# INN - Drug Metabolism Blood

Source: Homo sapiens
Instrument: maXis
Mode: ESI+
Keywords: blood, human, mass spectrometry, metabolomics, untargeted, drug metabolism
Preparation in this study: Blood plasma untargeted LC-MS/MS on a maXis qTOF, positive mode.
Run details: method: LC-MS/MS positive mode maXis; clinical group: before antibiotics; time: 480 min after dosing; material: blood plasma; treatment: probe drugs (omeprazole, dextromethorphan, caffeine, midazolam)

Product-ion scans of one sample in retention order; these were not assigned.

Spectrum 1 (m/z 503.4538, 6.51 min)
productMz:503.4572 RelativeIntensity:100
productMz:501.6717 RelativeIntensity:3
productMz:501.3792 RelativeIntensity:6
productMz:501.3498 RelativeIntensity:4
productMz:500.4695 RelativeIntensity:4
productMz:483.3698 RelativeIntensity:3
productMz:479.0697 RelativeIntensity:4
productMz:424.7380 RelativeIntensity:4
productMz:389.9685 RelativeIntensity:3
productMz:365.1626 RelativeIntensity:5
productMz:342.7762 RelativeIntensity:4
productMz:309.0064 RelativeIntensity:5
productMz:300.7912 RelativeIntensity:6
productMz:284.8181 RelativeIntensity:3
productMz:240.8460 RelativeIntensity:5
productMz:237.0368 RelativeIntensity:6
productMz:221.0946 RelativeIntensity:7
productMz:213.1068 RelativeIntensity:3
productMz:208.8863 RelativeIntensity:6
productMz:191.8988 RelativeIntensity:5
productMz:178.1169 RelativeIntensity:5
productMz:107.9697 RelativeIntensity:13

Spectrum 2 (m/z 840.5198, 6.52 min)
productMz:840.5287 RelativeIntensity:18
productMz:838.6440 RelativeIntensity:8
productMz:837.7062 RelativeIntensity:4
productMz:837.6221 RelativeIntensity:20
productMz:837.5047 RelativeIntensity:4
productMz:837.2166 RelativeIntensity:3
productMz:836.6083 RelativeIntensity:14
productMz:795.6346 RelativeIntensity:4
productMz:784.5629 RelativeIntensity:7
productMz:783.5696 RelativeIntensity:26
productMz:782.5778 RelativeIntensity:27
productMz:780.5420 RelativeIntensity:5
productMz:779.6035 RelativeIntensity:4
productMz:724.4897 RelativeIntensity:6
productMz:723.4874 RelativeIntensity:10
productMz:697.4717 RelativeIntensity:4
productMz:667.2787 RelativeIntensity:5
productMz:622.4403 RelativeIntensity:4
productMz:599.5006 RelativeIntensity:4
productMz:583.4238 RelativeIntensity:3
productMz:577.5054 RelativeIntensity:4
productMz:213.2044 RelativeIntensity:4
productMz:185.0755 RelativeIntensity:5
productMz:184.8216 RelativeIntensity:4
productMz:184.0718 RelativeIntensity:100
productMz:173.0753 RelativeIntensity:4
productMz:150.0025 RelativeIntensity:4
productMz:146.9799 RelativeIntensity:5

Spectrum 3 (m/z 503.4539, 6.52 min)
productMz:503.4523 RelativeIntensity:100
productMz:501.3741 RelativeIntensity:20
productMz:501.3027 RelativeIntensity:9
productMz:500.9819 RelativeIntensity:7
productMz:500.7721 RelativeIntensity:7
productMz:488.1033 RelativeIntensity:6
productMz:465.1819 RelativeIntensity:7
productMz:464.2880 RelativeIntensity:9
productMz:443.3750 RelativeIntensity:7
productMz:440.9651 RelativeIntensity:9
productMz:424.9623 RelativeIntensity:9
productMz:414.2328 RelativeIntensity:10
productMz:370.7245 RelativeIntensity:8
productMz:353.1625 RelativeIntensity:11
productMz:333.0977 RelativeIntensity:6
productMz:312.7312 RelativeIntensity:6
productMz:286.8520 RelativeIntensity:7
productMz:275.8237 RelativeIntensity:8
productMz:245.0789 RelativeIntensity:9
productMz:207.0985 RelativeIntensity:7
productMz:206.8985 RelativeIntensity:9
productMz:191.9063 RelativeIntensity:7
productMz:190.8986 RelativeIntensity:8
productMz:181.0790 RelativeIntensity:10
productMz:165.9270 RelativeIntensity:6
productMz:162.0140 RelativeIntensity:11
productMz:148.9366 RelativeIntensity:7
productMz:107.9646 RelativeIntensity:8

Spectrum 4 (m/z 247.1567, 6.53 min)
productMz:221.9153 RelativeIntensity:6
productMz:189.1100 RelativeIntensity:4
productMz:183.8006 RelativeIntensity:5
productMz:181.9732 RelativeIntensity:2
productMz:176.8595 RelativeIntensity:4
productMz:159.9567 RelativeIntensity:4
productMz:159.1124 RelativeIntensity:5
productMz:148.0854 RelativeIntensity:10
productMz:125.0921 RelativeIntensity:4
productMz:124.0861 RelativeIntensity:100
productMz:90.9752 RelativeIntensity:3

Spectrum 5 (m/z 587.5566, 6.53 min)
productMz:587.5489 RelativeIntensity:100
productMz:585.7859 RelativeIntensity:5
productMz:585.4406 RelativeIntensity:7
productMz:585.3704 RelativeIntensity:4
productMz:567.9829 RelativeIntensity:5
productMz:544.2505 RelativeIntensity:7
productMz:528.0427 RelativeIntensity:10
productMz:522.3959 RelativeIntensity:8
productMz:483.7843 RelativeIntensity:4
productMz:429.3987 RelativeIntensity:6
productMz:421.2504 RelativeIntensity:5
productMz:375.2642 RelativeIntensity:8
productMz:350.9973 RelativeIntensity:9
productMz:344.7724 RelativeIntensity:5
productMz:339.1775 RelativeIntensity:6
productMz:338.8494 RelativeIntensity:4
productMz:332.1003 RelativeIntensity:5
productMz:330.9138 RelativeIntensity:9
productMz:311.1481 RelativeIntensity:7
productMz:310.3076 RelativeIntensity:7
productMz:304.9782 RelativeIntensity:5
productMz:299.1353 RelativeIntensity:5
productMz:256.8165 RelativeIntensity:5
productMz:231.8783 RelativeIntensity:5
productMz:190.8976 RelativeIntensity:7
productMz:162.8609 RelativeIntensity:4
productMz:90.9769 RelativeIntensity:9
productMz:82.9480 RelativeIntensity:11

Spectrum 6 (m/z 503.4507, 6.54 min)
productMz:503.4538 RelativeIntensity:100
productMz:501.3667 RelativeIntensity:5
productMz:500.3993 RelativeIntensity:7
productMz:500.2800 RelativeIntensity:5
productMz:496.0972 RelativeIntensity:5
productMz:483.2477 RelativeIntensity:5
productMz:462.8921 RelativeIntensity:5
productMz:457.8664 RelativeIntensity:4
productMz:446.2261 RelativeIntensity:5
productMz:406.8683 RelativeIntensity:4
productMz:397.7923 RelativeIntensity:5
productMz:332.9535 RelativeIntensity:5
productMz:328.2360 RelativeIntensity:6
productMz:311.1180 RelativeIntensity:5
productMz:307.8759 RelativeIntensity:4
productMz:302.9514 RelativeIntensity:5
productMz:302.7972 RelativeIntensity:4
productMz:284.8098 RelativeIntensity:7
productMz:273.9852 RelativeIntensity:5
productMz:233.0270 RelativeIntensity:5
productMz:225.0220 RelativeIntensity:8
productMz:216.9004 RelativeIntensity:5
productMz:207.1352 RelativeIntensity:3
productMz:131.0671 RelativeIntensity:8
productMz:129.9597 RelativeIntensity:7
productMz:125.1288 RelativeIntensity:6
productMz:125.0981 RelativeIntensity:5
productMz:80.9286 RelativeIntensity:5

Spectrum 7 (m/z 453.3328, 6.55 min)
productMz:453.3342 RelativeIntensity:100
productMz:451.3517 RelativeIntensity:5
productMz:451.2499 RelativeIntensity:6
productMz:450.3571 RelativeIntensity:5
productMz:436.4099 RelativeIntensity:6
productMz:430.9758 RelativeIntensity:3
productMz:428.7832 RelativeIntensity:5
productMz:424.2718 RelativeIntensity:3
productMz:407.2292 RelativeIntensity:7
productMz:390.9789 RelativeIntensity:6
productMz:379.1746 RelativeIntensity:4
productMz:363.2477 RelativeIntensity:7
productMz:360.8827 RelativeIntensity:8
productMz:355.0055 RelativeIntensity:6
productMz:337.0695 RelativeIntensity:3
productMz:319.0452 RelativeIntensity:8
productMz:318.7787 RelativeIntensity:3
productMz:291.8663 RelativeIntensity:4
productMz:285.9154 RelativeIntensity:8
productMz:267.0999 RelativeIntensity:4
productMz:231.0106 RelativeIntensity:4
productMz:207.0478 RelativeIntensity:5
productMz:205.0420 RelativeIntensity:5
productMz:197.1085 RelativeIntensity:4
productMz:188.0408 RelativeIntensity:15
productMz:187.0353 RelativeIntensity:84
productMz:181.1189 RelativeIntensity:4
productMz:158.0365 RelativeIntensity:7

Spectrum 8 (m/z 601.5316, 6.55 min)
productMz:601.5247 RelativeIntensity:100
productMz:599.4973 RelativeIntensity:12
productMz:598.4792 RelativeIntensity:5
productMz:597.6674 RelativeIntensity:4
productMz:561.3574 RelativeIntensity:4
productMz:558.0163 RelativeIntensity:5
productMz:535.5253 RelativeIntensity:6
productMz:531.9641 RelativeIntensity:6
productMz:527.3691 RelativeIntensity:5
productMz:526.8311 RelativeIntensity:4
productMz:490.2341 RelativeIntensity:7
productMz:450.2951 RelativeIntensity:6
productMz:435.2868 RelativeIntensity:4
productMz:421.7978 RelativeIntensity:7
productMz:413.2586 RelativeIntensity:7
productMz:406.1435 RelativeIntensity:4
productMz:395.9645 RelativeIntensity:3
productMz:372.7233 RelativeIntensity:7
productMz:345.7650 RelativeIntensity:6
productMz:253.0241 RelativeIntensity:8
productMz:244.1007 RelativeIntensity:7
productMz:195.9323 RelativeIntensity:5
productMz:179.0020 RelativeIntensity:7
productMz:178.1600 RelativeIntensity:5
productMz:153.0607 RelativeIntensity:6
productMz:134.0111 RelativeIntensity:7

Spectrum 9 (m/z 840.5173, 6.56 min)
productMz:840.5217 RelativeIntensity:40
productMz:838.7302 RelativeIntensity:9
productMz:838.6174 RelativeIntensity:15
productMz:837.7390 RelativeIntensity:9
productMz:837.6180 RelativeIntensity:32
productMz:836.5988 RelativeIntensity:29
productMz:835.5921 RelativeIntensity:5
productMz:832.6246 RelativeIntensity:5
productMz:791.9842 RelativeIntensity:6
productMz:783.6089 RelativeIntensity:8
productMz:783.5640 RelativeIntensity:16
productMz:782.5709 RelativeIntensity:48
productMz:724.4927 RelativeIntensity:9
productMz:723.5027 RelativeIntensity:15
productMz:722.3593 RelativeIntensity:6
productMz:599.5034 RelativeIntensity:16
productMz:586.3123 RelativeIntensity:6
productMz:577.5374 RelativeIntensity:13
productMz:507.4079 RelativeIntensity:5
productMz:342.2992 RelativeIntensity:6
productMz:335.2146 RelativeIntensity:6
productMz:307.1535 RelativeIntensity:6
productMz:287.0857 RelativeIntensity:7
productMz:197.0013 RelativeIntensity:5
productMz:188.9741 RelativeIntensity:5
productMz:184.0716 RelativeIntensity:100
productMz:177.1186 RelativeIntensity:5
productMz:163.0175 RelativeIntensity:7

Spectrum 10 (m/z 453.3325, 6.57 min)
productMz:453.3370 RelativeIntensity:100
productMz:451.2274 RelativeIntensity:11
productMz:436.4085 RelativeIntensity:9
productMz:435.0263 RelativeIntensity:5
productMz:396.2712 RelativeIntensity:4
productMz:394.3304 RelativeIntensity:7
productMz:386.1635 RelativeIntensity:4
productMz:383.1434 RelativeIntensity:6
productMz:381.7726 RelativeIntensity:3
productMz:381.3280 RelativeIntensity:3
productMz:365.6967 RelativeIntensity:5
productMz:341.8286 RelativeIntensity:3
productMz:323.1144 RelativeIntensity:5
productMz:305.1785 RelativeIntensity:3
productMz:284.0180 RelativeIntensity:7
productMz:265.1038 RelativeIntensity:6
productMz:254.8123 RelativeIntensity:5
productMz:209.1836 RelativeIntensity:6
productMz:200.8562 RelativeIntensity:4
productMz:198.8584 RelativeIntensity:5
productMz:188.0354 RelativeIntensity:5
productMz:187.0375 RelativeIntensity:29
productMz:182.8742 RelativeIntensity:3
productMz:148.0854 RelativeIntensity:6
productMz:125.0452 RelativeIntensity:6
productMz:107.9656 RelativeIntensity:3
productMz:82.9411 RelativeIntensity:3

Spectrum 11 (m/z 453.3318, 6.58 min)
productMz:453.3374 RelativeIntensity:68
productMz:451.3689 RelativeIntensity:10
productMz:451.2400 RelativeIntensity:14
productMz:407.1991 RelativeIntensity:9
productMz:395.2545 RelativeIntensity:8
productMz:380.8088 RelativeIntensity:5
productMz:372.9582 RelativeIntensity:6
productMz:363.2469 RelativeIntensity:5
productMz:355.1210 RelativeIntensity:9
productMz:336.9777 RelativeIntensity:5
productMz:329.1401 RelativeIntensity:7
productMz:308.9975 RelativeIntensity:8
productMz:306.8165 RelativeIntensity:7
productMz:294.1362 RelativeIntensity:8
productMz:226.8826 RelativeIntensity:13
productMz:223.0229 RelativeIntensity:8
productMz:198.0781 RelativeIntensity:6
productMz:187.0356 RelativeIntensity:100
productMz:186.9646 RelativeIntensity:7
productMz:185.0008 RelativeIntensity:6
productMz:184.8698 RelativeIntensity:6
productMz:145.9037 RelativeIntensity:9
productMz:140.9031 RelativeIntensity:8
productMz:140.0668 RelativeIntensity:7
productMz:107.9670 RelativeIntensity:8
productMz:80.9460 RelativeIntensity:9

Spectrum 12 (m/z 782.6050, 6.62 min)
productMz:780.5465 RelativeIntensity:7
productMz:725.5281 RelativeIntensity:4
productMz:725.4702 RelativeIntensity:4
productMz:724.4935 RelativeIntensity:24
productMz:723.4912 RelativeIntensity:42
productMz:718.9617 RelativeIntensity:4
productMz:715.2828 RelativeIntensity:3
productMz:601.5073 RelativeIntensity:3
productMz:600.4949 RelativeIntensity:9
productMz:599.5046 RelativeIntensity:47
productMz:579.5306 RelativeIntensity:3
productMz:578.5167 RelativeIntensity:10
productMz:577.5151 RelativeIntensity:24
productMz:441.2443 RelativeIntensity:5
productMz:421.3252 RelativeIntensity:7
productMz:420.3273 RelativeIntensity:6
productMz:362.2718 RelativeIntensity:3
productMz:361.2711 RelativeIntensity:15
productMz:316.9989 RelativeIntensity:3
productMz:299.0587 RelativeIntensity:3
productMz:293.8640 RelativeIntensity:4
productMz:206.0554 RelativeIntensity:4
productMz:200.9619 RelativeIntensity:4
productMz:185.0751 RelativeIntensity:6
productMz:184.0717 RelativeIntensity:100
productMz:146.9816 RelativeIntensity:21
productMz:124.9990 RelativeIntensity:3
productMz:86.0919 RelativeIntensity:4
